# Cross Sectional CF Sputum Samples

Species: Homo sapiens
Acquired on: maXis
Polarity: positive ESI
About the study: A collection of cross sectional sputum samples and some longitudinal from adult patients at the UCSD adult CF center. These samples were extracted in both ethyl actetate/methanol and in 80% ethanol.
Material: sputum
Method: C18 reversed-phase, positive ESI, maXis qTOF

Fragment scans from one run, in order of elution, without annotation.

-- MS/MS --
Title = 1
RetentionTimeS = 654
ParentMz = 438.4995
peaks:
80.9298 [4%]
83.0035 [3%]
143.0574 [3%]
190.0134 [5%]
214.2449 [12%]
223.2803 [5%]
243.2716 [3%]
254.1327 [3%]
255.1478 [4%]
267.7183 [5%]
282.2050 [4%]
284.0180 [4%]
321.1219 [4%]
336.1891 [3%]
347.2241 [4%]
349.1679 [4%]
372.1453 [4%]
438.4983 [100%]

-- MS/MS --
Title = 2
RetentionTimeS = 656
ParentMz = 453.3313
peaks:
90.9570 [14%]
105.9680 [14%]
162.0395 [16%]
175.1243 [14%]
177.1084 [14%]
184.8775 [17%]
187.0255 [100%]
200.2014 [17%]
226.9495 [14%]
228.2196 [31%]
229.2313 [16%]
230.9714 [15%]
256.2581 [14%]
281.1279 [14%]
285.1621 [14%]
285.2931 [15%]
360.0394 [16%]
400.1545 [17%]

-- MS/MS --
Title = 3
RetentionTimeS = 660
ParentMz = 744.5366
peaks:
115.0600 [12%]
161.8722 [12%]
176.0513 [12%]
180.0863 [16%]
184.0608 [56%]
205.0760 [15%]
233.0724 [13%]
234.0721 [11%]
251.0836 [100%]
252.0862 [29%]
253.0923 [15%]
269.0927 [67%]
270.0980 [46%]
381.2290 [23%]
575.3547 [11%]
630.4027 [11%]
742.5266 [43%]
744.5394 [45%]

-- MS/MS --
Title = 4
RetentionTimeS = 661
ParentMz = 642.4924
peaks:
153.0426 [16%]
158.9517 [10%]
163.0618 [20%]
173.0677 [12%]
181.0390 [31%]
191.0565 [16%]
195.0568 [14%]
205.1002 [10%]
207.0517 [17%]
209.0724 [18%]
211.0477 [28%]
213.0652 [100%]
214.0688 [30%]
218.9166 [10%]
253.0619 [100%]
254.0651 [22%]
309.1247 [33%]
535.3223 [10%]

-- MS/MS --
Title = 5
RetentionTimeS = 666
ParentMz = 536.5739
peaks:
75.0983 [10%]
80.9280 [12%]
100.0657 [11%]
176.0514 [12%]
190.0110 [12%]
210.1069 [13%]
213.9715 [10%]
216.9136 [16%]
273.2405 [12%]
281.2910 [15%]
282.2731 [97%]
283.2710 [22%]
284.2862 [14%]
285.2793 [11%]
296.8440 [11%]
299.3005 [33%]
534.5507 [11%]
536.5716 [100%]

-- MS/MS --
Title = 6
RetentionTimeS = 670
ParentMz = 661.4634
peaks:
82.9275 [8%]
124.0708 [8%]
164.9729 [8%]
197.0770 [8%]
218.9082 [8%]
225.0694 [8%]
226.0681 [12%]
226.9372 [8%]
237.2185 [9%]
246.0315 [8%]
438.2117 [9%]
489.3185 [8%]
495.2620 [13%]
549.3400 [18%]
605.4642 [8%]
652.7893 [8%]
658.5031 [10%]
661.4641 [100%]

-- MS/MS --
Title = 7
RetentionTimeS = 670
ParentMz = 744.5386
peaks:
89.0442 [17%]
150.1656 [14%]
184.0647 [77%]
210.1127 [14%]
215.0605 [13%]
233.0193 [14%]
251.0843 [83%]
255.9679 [16%]
269.0936 [55%]
280.1617 [14%]
290.1329 [23%]
308.1451 [41%]
309.1466 [14%]
311.1086 [15%]
632.4083 [16%]
687.4685 [15%]
742.5194 [28%]
744.5376 [100%]

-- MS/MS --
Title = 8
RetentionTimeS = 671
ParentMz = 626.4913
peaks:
114.0556 [16%]
162.0444 [17%]
165.0797 [63%]
181.0910 [21%]
190.0167 [15%]
197.8984 [14%]
198.1174 [100%]
199.1208 [27%]
206.8879 [15%]
216.9116 [15%]
226.9462 [28%]
287.9886 [15%]
296.9536 [19%]
312.1268 [16%]
342.2525 [18%]
557.4763 [16%]
621.4213 [17%]
624.4926 [22%]

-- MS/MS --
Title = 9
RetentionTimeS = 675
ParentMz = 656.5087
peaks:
151.0626 [3%]
161.0468 [7%]
162.0479 [3%]
179.0578 [10%]
189.0439 [8%]
192.1249 [2%]
197.0710 [3%]
207.0547 [18%]
208.0570 [3%]
225.0665 [100%]
226.0700 [10%]
227.0784 [3%]
243.0795 [12%]
244.0813 [3%]
264.1160 [6%]
355.2088 [4%]
544.3525 [3%]
546.3672 [5%]

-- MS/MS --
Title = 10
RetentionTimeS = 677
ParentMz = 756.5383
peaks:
184.0584 [7%]
204.9776 [7%]
225.0634 [7%]
250.1083 [6%]
256.1260 [8%]
265.1013 [9%]
274.1343 [9%]
298.9681 [11%]
314.9607 [7%]
320.1461 [18%]
321.1472 [7%]
344.8651 [9%]
507.1403 [6%]
585.3802 [8%]
644.4058 [7%]
697.5138 [7%]
709.4968 [8%]
756.5392 [100%]

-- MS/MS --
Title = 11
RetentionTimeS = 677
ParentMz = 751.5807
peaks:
158.9465 [13%]
184.0619 [25%]
201.1306 [9%]
211.0850 [8%]
216.9120 [15%]
226.9473 [10%]
228.1278 [12%]
246.1510 [9%]
256.1271 [17%]
284.1255 [15%]
284.9068 [8%]
302.1364 [16%]
320.1439 [100%]
321.1474 [11%]
338.1514 [20%]
361.2623 [11%]
644.4058 [9%]
688.5087 [14%]

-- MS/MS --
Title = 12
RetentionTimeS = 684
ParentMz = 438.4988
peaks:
80.9279 [6%]
85.0906 [5%]
103.9904 [6%]
134.0015 [12%]
134.9877 [13%]
149.0079 [5%]
150.9973 [6%]
173.1038 [6%]
210.1410 [6%]
214.2474 [6%]
242.2723 [17%]
242.8389 [6%]
257.1870 [6%]
270.3166 [5%]
272.1402 [6%]
294.1608 [7%]
425.3110 [6%]
438.5004 [100%]
